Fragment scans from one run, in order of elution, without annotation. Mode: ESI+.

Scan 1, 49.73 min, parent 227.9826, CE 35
MAJOR (above 40% of base peak) at m/z 186.9310.
MODERATE (10-40%) at m/z 210.1368.
MINOR (below 10%) at m/z 84.9764,140.0137,158.1619,200.0919,207.0716.

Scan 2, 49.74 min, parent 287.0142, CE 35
MAJOR (above 40% of base peak) at m/z 245.9797,268.2880,269.1884.
MODERATE (10-40%) at m/z 255.0509.
MINOR (below 10%) at m/z 153.0720,158.8568,169.1473,171.1497,175.1090,185.1643,193.1756,198.1987,223.0624,240.2184,244.0939,245.2939,251.0993,258.2415,259.1365,263.9264,270.2285,271.1407.

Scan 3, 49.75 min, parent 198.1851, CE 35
MAJOR (above 40% of base peak) at m/z 68.9280,81.0535,83.0008,93.0164,95.0569,97.1071,107.0430,111.0400,120.9931,156.9475.
MODERATE (10-40%) at m/z 67.0356,70.8928,78.9902,100.0565,104.9644,106.0137,114.0859,125.0497,128.1328,135.1767,156.1980,180.1165.

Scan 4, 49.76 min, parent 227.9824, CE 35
MAJOR (above 40% of base peak) at m/z 186.9669.
MINOR (below 10%) at m/z 182.0959,210.0405.

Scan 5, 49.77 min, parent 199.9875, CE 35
MAJOR (above 40% of base peak) at m/z 158.9000.

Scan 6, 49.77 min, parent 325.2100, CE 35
MAJOR (above 40% of base peak) at m/z 268.1825,269.2003.
MODERATE (10-40%) at m/z 307.3757.
MINOR (below 10%) at m/z 212.1573,213.1056,278.9431,284.0262.

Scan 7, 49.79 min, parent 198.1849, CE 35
MAJOR (above 40% of base peak) at m/z 68.9859,82.9624,95.0959,96.9453,106.9810,121.0220,157.0289.
MODERATE (10-40%) at m/z 66.9244,72.0256,79.0834,81.0736,86.0502,92.9975,100.0304,105.0326,111.0461,114.0029,125.0222,128.1672,135.1387,180.0460.
MINOR (below 10%) at m/z 109.1272.

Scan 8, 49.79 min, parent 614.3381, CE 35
MAJOR (above 40% of base peak) at m/z 596.3914.
MODERATE (10-40%) at m/z 313.2726,347.3389,355.2771,379.7801,499.9598,508.1597,509.6646,512.1284,515.5687,520.9500,525.1702,544.1232,548.0197,555.8280,556.5601,566.7391,577.7963,581.0097,595.7100,597.3751,602.8962.

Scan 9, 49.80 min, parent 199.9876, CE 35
MAJOR (above 40% of base peak) at m/z 158.9401.

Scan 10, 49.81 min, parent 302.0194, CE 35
MAJOR (above 40% of base peak) at m/z 260.8564.
MODERATE (10-40%) at m/z 278.8563.
MINOR (below 10%) at m/z 278.1985,283.2565,284.2727.

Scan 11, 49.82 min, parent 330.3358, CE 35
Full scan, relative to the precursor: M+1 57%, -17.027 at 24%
MAJOR (above 40% of base peak) at m/z 312.3436.
MINOR (below 10%) at m/z 101.9681,106.0260,289.0522,313.3740.

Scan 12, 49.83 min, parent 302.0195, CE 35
MAJOR (above 40% of base peak) at m/z 260.8015.
MODERATE (10-40%) at m/z 278.6926,284.2754.
MINOR (below 10%) at m/z 255.3062,264.0439,283.1790.

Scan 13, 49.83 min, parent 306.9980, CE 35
MAJOR (above 40% of base peak) at m/z 265.8748.
MODERATE (10-40%) at m/z 289.1823.
MINOR (below 10%) at m/z 248.8656,261.0964,262.9684,264.1353,277.9640,279.1169,283.1488,283.8867,287.0007,290.0582,293.7460.

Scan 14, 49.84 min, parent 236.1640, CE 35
MAJOR (above 40% of base peak) at m/z 166.0294.
MINOR (below 10%) at m/z 150.9525,180.1530,194.9577,208.0414,218.1706.

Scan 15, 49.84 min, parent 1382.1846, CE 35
MAJOR (above 40% of base peak) at m/z 1362.0331.

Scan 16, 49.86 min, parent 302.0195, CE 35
MAJOR (above 40% of base peak) at m/z 260.8145.
MODERATE (10-40%) at m/z 278.6983.
MINOR (below 10%) at m/z 245.9598,259.2916,283.2303,284.2384.

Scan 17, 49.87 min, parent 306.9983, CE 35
MAJOR (above 40% of base peak) at m/z 265.8338.
MODERATE (10-40%) at m/z 289.1977.
MINOR (below 10%) at m/z 223.1116,264.0240,283.3460,288.2560.

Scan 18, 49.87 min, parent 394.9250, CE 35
MAJOR (above 40% of base peak) at m/z 377.2607.
MODERATE (10-40%) at m/z 213.0870,240.1033,338.9601,348.9762,353.2541,354.1887,376.2162.
MINOR (below 10%) at m/z 201.0868,240.8272,265.0290,283.1303,307.0229,310.9724,317.2636,331.0245,348.2509,351.1508,359.3078,364.2261,366.1613,379.2061.

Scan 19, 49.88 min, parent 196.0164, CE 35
MAJOR (above 40% of base peak) at m/z 138.0639,154.9835.
MODERATE (10-40%) at m/z 139.0642,178.0992.
MINOR (below 10%) at m/z 94.8909,95.9409,110.0216,113.0142,122.0555,124.0389,125.0490,132.9725,135.0108,150.9853,152.1438,153.1335,161.0001,167.0063,168.0642,177.0496,184.2282,187.1292.

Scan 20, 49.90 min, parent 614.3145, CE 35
MAJOR (above 40% of base peak) at m/z 595.7419,596.6804.
MODERATE (10-40%) at m/z 442.9235,446.0923,480.7713,551.1181,567.2432,568.3062,578.0281,597.4771,599.0389,604.5475.
MINOR (below 10%) at m/z 287.0960,371.1949,375.3879,447.2953,489.9902,492.3898,509.4681,526.0521,576.0367,599.8338.

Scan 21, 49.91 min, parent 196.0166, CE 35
MAJOR (above 40% of base peak) at m/z 138.0202,155.0136.
MODERATE (10-40%) at m/z 139.0425,177.1513,178.2023.
MINOR (below 10%) at m/z 89.0424,110.0761,123.9953,132.9958,137.0910,149.0916,151.1396,152.0418,153.1267,161.0130,163.1804,165.0602,168.2116,172.8802,179.0641,186.9387.

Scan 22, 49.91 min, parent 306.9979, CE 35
MAJOR (above 40% of base peak) at m/z 265.9482.
MODERATE (10-40%) at m/z 289.1891.
MINOR (below 10%) at m/z 261.0122,271.2926,283.0699,283.7092,288.1292,297.2015.

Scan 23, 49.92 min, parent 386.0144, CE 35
MAJOR (above 40% of base peak) at m/z 350.0700,353.1289,355.0603,367.3081,368.0645,371.0838.
MODERATE (10-40%) at m/z 338.0073,339.1202,370.3440.
MINOR (below 10%) at m/z 322.8216,326.4036,331.0832,345.0929,352.1106,355.8811,357.0122,369.0849,372.3690.

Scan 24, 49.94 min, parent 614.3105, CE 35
MAJOR (above 40% of base peak) at m/z 521.1264,568.1009,595.6337,596.2914,597.3008.
MODERATE (10-40%) at m/z 181.1181,351.3463,400.8188,403.3994,407.4093,451.4360,509.3102,525.4435,551.2338,569.6683,572.9774,579.8052.
MINOR (below 10%) at m/z 221.2398,228.2780,327.7199,465.5419,483.4462.

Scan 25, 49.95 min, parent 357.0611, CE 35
MAJOR (above 40% of base peak) at m/z 339.2130.
MODERATE (10-40%) at m/z 325.0414,341.0302.
MINOR (below 10%) at m/z 296.3237,314.3694,315.8633,342.9816.

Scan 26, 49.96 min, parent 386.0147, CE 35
MAJOR (above 40% of base peak) at m/z 350.0585,352.9992,367.6691,370.9807.
MODERATE (10-40%) at m/z 339.1058,354.9539,368.4455.
MINOR (below 10%) at m/z 185.2404,275.3230,324.1620,337.2842,338.0736,345.1069,351.7858,355.9753,356.8254,358.1968,366.7995,369.8596.

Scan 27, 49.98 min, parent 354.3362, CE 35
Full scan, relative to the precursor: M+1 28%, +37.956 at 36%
MAJOR (above 40% of base peak) at m/z 336.3383.
MODERATE (10-40%) at m/z 337.3956.
MINOR (below 10%) at m/z 267.1461,308.2764,309.2476,310.1208,310.9133,313.0444,323.0922,338.3219,339.0495.

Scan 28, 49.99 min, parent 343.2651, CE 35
MAJOR (above 40% of base peak) at m/z 324.3764,325.3223.
MINOR (below 10%) at m/z 297.3658,307.1081.

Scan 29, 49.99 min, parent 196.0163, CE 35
MAJOR (above 40% of base peak) at m/z 138.0060,155.0358.
MODERATE (10-40%) at m/z 139.1246,177.1178,178.0945.
MINOR (below 10%) at m/z 96.9958,107.0570,110.0992,123.8921,133.0452,150.8837,151.9880,153.9635,179.1810,184.1388.

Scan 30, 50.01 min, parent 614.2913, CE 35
MAJOR (above 40% of base peak) at m/z 282.0765,576.2847,595.6703,596.2783,599.0266.
MODERATE (10-40%) at m/z 286.8443,307.3745,314.7124,359.3585,381.1205,417.4774,447.9014,509.4565,542.5014,552.1306,570.3470,572.3139,583.2444,596.9121,601.9040,604.5335,605.6719.

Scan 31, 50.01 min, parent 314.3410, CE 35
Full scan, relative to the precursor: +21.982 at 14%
MAJOR (above 40% of base peak) at m/z 296.3410.
MINOR (below 10%) at m/z 268.1992,273.0620,290.7911.

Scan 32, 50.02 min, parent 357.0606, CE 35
MAJOR (above 40% of base peak) at m/z 339.2035.
MODERATE (10-40%) at m/z 325.1153,341.1065.
MINOR (below 10%) at m/z 315.9765.

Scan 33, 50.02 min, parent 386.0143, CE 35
MAJOR (above 40% of base peak) at m/z 350.0639,353.0386,355.1097,367.8810,371.0883.
MODERATE (10-40%) at m/z 339.0360,367.2624,370.2503.
MINOR (below 10%) at m/z 296.1954,305.2059,323.2761,338.1287,345.0439,349.4091,355.9140,356.7400,363.1762,372.7911,376.7917,379.8961.

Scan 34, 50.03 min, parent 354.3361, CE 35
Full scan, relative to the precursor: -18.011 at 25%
MAJOR (above 40% of base peak) at m/z 326.3906.
MODERATE (10-40%) at m/z 336.2625.
MINOR (below 10%) at m/z 339.0317.

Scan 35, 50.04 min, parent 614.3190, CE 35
MAJOR (above 40% of base peak) at m/z 595.4972,596.2374,597.2688.
MODERATE (10-40%) at m/z 307.7205,402.1144,411.3564,441.3305,482.5015,487.3099,533.3641,543.5084,546.0809,567.8120,578.3083,580.6009,583.1016,589.7680.
MINOR (below 10%) at m/z 267.1438,288.1702,312.1610,479.4045,587.1268.

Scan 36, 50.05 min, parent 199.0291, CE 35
MAJOR (above 40% of base peak) at m/z 157.9854.
MODERATE (10-40%) at m/z 80.9538,82.9937,94.9935,96.9326,107.0682,111.0154,121.1314.
MINOR (below 10%) at m/z 66.9597,68.9499,72.0465,79.0280,86.0257,92.9663,100.0801,109.0234,114.0478,125.1453,128.1502,135.0531,163.1664,181.1182.

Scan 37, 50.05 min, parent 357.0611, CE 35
MAJOR (above 40% of base peak) at m/z 339.2112.
MODERATE (10-40%) at m/z 341.1491.
MINOR (below 10%) at m/z 296.3255,315.8120,321.3835,325.0527,328.3799,342.8190.

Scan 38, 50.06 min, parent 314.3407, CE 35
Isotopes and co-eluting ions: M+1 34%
MAJOR (above 40% of base peak) at m/z 273.1702,297.2856,299.2070.
MODERATE (10-40%) at m/z 135.8757,158.8677,186.9960,216.1813,252.2374,258.1356,263.9164,278.1530,279.2845.
MINOR (below 10%) at m/z 104.8657,138.0534,162.0929,207.8312,221.1938,226.1791,255.2273,260.2590,290.9230,304.9713.

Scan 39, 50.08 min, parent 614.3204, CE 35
MAJOR (above 40% of base peak) at m/z 596.2774.
MODERATE (10-40%) at m/z 359.0424,445.3687,463.1725,503.6686,513.4846,556.1182,557.1542,568.1395,572.9857,575.5709,578.0602,579.7278,592.0114,597.5757,602.7657,605.1332.
MINOR (below 10%) at m/z 425.2254,459.4745,521.7652,585.7100,599.3474.

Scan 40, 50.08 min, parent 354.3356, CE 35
MAJOR (above 40% of base peak) at m/z 326.3789.
MODERATE (10-40%) at m/z 336.2864.
MINOR (below 10%) at m/z 337.2977,338.9380.

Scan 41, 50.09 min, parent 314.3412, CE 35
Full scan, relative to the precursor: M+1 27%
MAJOR (above 40% of base peak) at m/z 286.3311,296.3412.
MINOR (below 10%) at m/z 268.1321,272.7591.

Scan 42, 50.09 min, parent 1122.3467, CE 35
MAJOR (above 40% of base peak) at m/z 990.1315.
MODERATE (10-40%) at m/z 878.0797,879.1338,889.9751,991.1375.
MINOR (below 10%) at m/z 566.3876,569.1543,678.0645,745.8099,756.5901,766.5074,767.3198,777.9106,779.1744,790.4009,858.0731,876.3026,890.7629,891.4708,1087.0129.

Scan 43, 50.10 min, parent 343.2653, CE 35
MAJOR (above 40% of base peak) at m/z 325.3407.
MINOR (below 10%) at m/z 301.2291,301.9458,307.3807,326.7831.

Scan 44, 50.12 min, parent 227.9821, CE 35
MAJOR (above 40% of base peak) at m/z 186.9480.
MODERATE (10-40%) at m/z 210.1935.
MINOR (below 10%) at m/z 85.9123,142.9752,164.1105,166.9454,168.0697,170.0474,207.1493,210.9674.

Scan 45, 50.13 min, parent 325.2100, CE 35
MAJOR (above 40% of base peak) at m/z 268.1695,269.1791.
MODERATE (10-40%) at m/z 307.2544.
MINOR (below 10%) at m/z 212.1794,278.9613,309.0558.

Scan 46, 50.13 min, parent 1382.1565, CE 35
MAJOR (above 40% of base peak) at m/z 1346.0728,1367.7103.
MODERATE (10-40%) at m/z 1242.6680.

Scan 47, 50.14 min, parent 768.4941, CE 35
MAJOR (above 40% of base peak) at m/z 750.8434,751.5492.
MINOR (below 10%) at m/z 267.9908,569.2575,596.3430,601.5762,619.0452,629.9307,659.3294,663.5322,679.3098,707.3233,708.0455,721.7563,722.4163,733.6316,745.2354,747.8942,752.8693,753.7719.

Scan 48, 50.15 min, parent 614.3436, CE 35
MAJOR (above 40% of base peak) at m/z 595.6299,596.3058,597.3923.
MODERATE (10-40%) at m/z 286.2515,307.3284,463.1265,508.3593,525.3839,526.5807,540.4678,554.4063,573.0375,600.0850.
MINOR (below 10%) at m/z 244.0609,388.3509,443.1891,464.3085,551.6962,557.6044,571.1310,578.6154,605.5225.

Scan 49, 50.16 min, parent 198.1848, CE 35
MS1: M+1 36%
MAJOR (above 40% of base peak) at m/z 69.0218,80.9764,83.0664,93.0817,95.0506,96.9935,107.0044,110.8930,120.9429,128.1245,156.9636,180.1517.
MODERATE (10-40%) at m/z 66.9911,71.0768,72.0868,79.0019,85.9608,100.0700,114.0787,125.1103,163.1436,181.2057.

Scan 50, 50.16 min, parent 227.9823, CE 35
MAJOR (above 40% of base peak) at m/z 186.8398.
MINOR (below 10%) at m/z 143.0949,207.1624,209.0900,210.1425.

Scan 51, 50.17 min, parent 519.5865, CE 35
MAJOR (above 40% of base peak) at m/z 296.2789,472.8440,501.1913.
MODERATE (10-40%) at m/z 270.2827,312.6813,383.9562,405.3434,428.2608,434.7311,438.1323,474.6629,478.1037,479.1950,483.3309,495.4464,502.4529,503.2662,506.9896,510.1993.
MINOR (below 10%) at m/z 240.8265,281.2632,435.7163.

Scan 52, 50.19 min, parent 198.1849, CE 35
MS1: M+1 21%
MAJOR (above 40% of base peak) at m/z 69.0318,80.9811,82.9590,93.0109,94.9760,96.9873,107.0954,121.1024,157.0417.
MODERATE (10-40%) at m/z 67.0046,71.9556,79.0049,86.1115,100.0889,109.1015,111.1066,114.0844,125.0065,128.1164,135.1229,142.0930,180.1060.

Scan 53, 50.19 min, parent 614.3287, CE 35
MAJOR (above 40% of base peak) at m/z 595.6953,596.4675.
MODERATE (10-40%) at m/z 287.9277,309.1661,432.2153,445.3538,520.6569,526.0064,533.3951,542.4222,547.7158,551.2547,567.6749,568.8314,584.9614,597.3670,603.3204.
MINOR (below 10%) at m/z 349.4116,512.4889,543.7178,569.6595,577.8436.

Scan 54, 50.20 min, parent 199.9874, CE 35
MAJOR (above 40% of base peak) at m/z 158.9432.
MINOR (below 10%) at m/z 182.0638.

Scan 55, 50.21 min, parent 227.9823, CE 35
MAJOR (above 40% of base peak) at m/z 186.9324.
MODERATE (10-40%) at m/z 210.2466.
MINOR (below 10%) at m/z 85.0141,143.0020,167.1349,181.9974,184.1620,185.0285,200.0058,204.8256.

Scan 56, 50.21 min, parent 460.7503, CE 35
MAJOR (above 40% of base peak) at m/z 419.3034,441.9608,443.2048.
MODERATE (10-40%) at m/z 356.4114,397.2641,398.1664,400.4016,405.7499,406.4516,407.7583,414.2585,415.3081,420.1395,424.1174,425.3040,426.9921,432.0709,435.8091,439.7071,454.0034.
MINOR (below 10%) at m/z 286.2981,445.8425.

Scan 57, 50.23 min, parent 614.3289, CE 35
MAJOR (above 40% of base peak) at m/z 596.2944,597.4599.
MODERATE (10-40%) at m/z 243.0596,269.2700,462.5376,485.7429,507.7262,509.3068,541.3555,568.2963,571.0582,572.8439,578.8443,595.6721,599.8350.
MINOR (below 10%) at m/z 271.8754,286.2759,301.8832,405.1094,598.3328,605.3339,606.4938.

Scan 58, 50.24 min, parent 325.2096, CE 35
MAJOR (above 40% of base peak) at m/z 268.1736,269.1750.
MODERATE (10-40%) at m/z 307.1287.
MINOR (below 10%) at m/z 212.1117,213.1161,278.9820,283.8163.

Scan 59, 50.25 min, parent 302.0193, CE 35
MAJOR (above 40% of base peak) at m/z 260.7831.
MODERATE (10-40%) at m/z 278.7016,284.3009.
MINOR (below 10%) at m/z 283.2828.

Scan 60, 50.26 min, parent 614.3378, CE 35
MAJOR (above 40% of base peak) at m/z 595.8384,596.5653,597.5059,605.4901.
MODERATE (10-40%) at m/z 213.1676,317.3230,386.1326,460.5284,473.8673,508.3205,553.5908,556.3268,557.6861,567.9590,571.2105,577.5593,581.7712,594.2917,601.7098.
MINOR (below 10%) at m/z 177.0439,481.5820,578.5192.

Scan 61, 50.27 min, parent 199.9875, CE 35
MAJOR (above 40% of base peak) at m/z 158.9160.
MINOR (below 10%) at m/z 182.1180.

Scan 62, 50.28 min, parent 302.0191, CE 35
MAJOR (above 40% of base peak) at m/z 260.7612.
MODERATE (10-40%) at m/z 278.9087.
MINOR (below 10%) at m/z 259.2093,278.1526,283.1370,284.1862.

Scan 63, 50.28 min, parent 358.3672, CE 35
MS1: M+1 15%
MAJOR (above 40% of base peak) at m/z 340.4064,341.3925.
MINOR (below 10%) at m/z 106.0443,313.3082,315.3701.

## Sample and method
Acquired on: LTQ-FT (Thermo Fisher Scientific)
Run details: a blank or control run
Project: LC-MS analysis of parsley
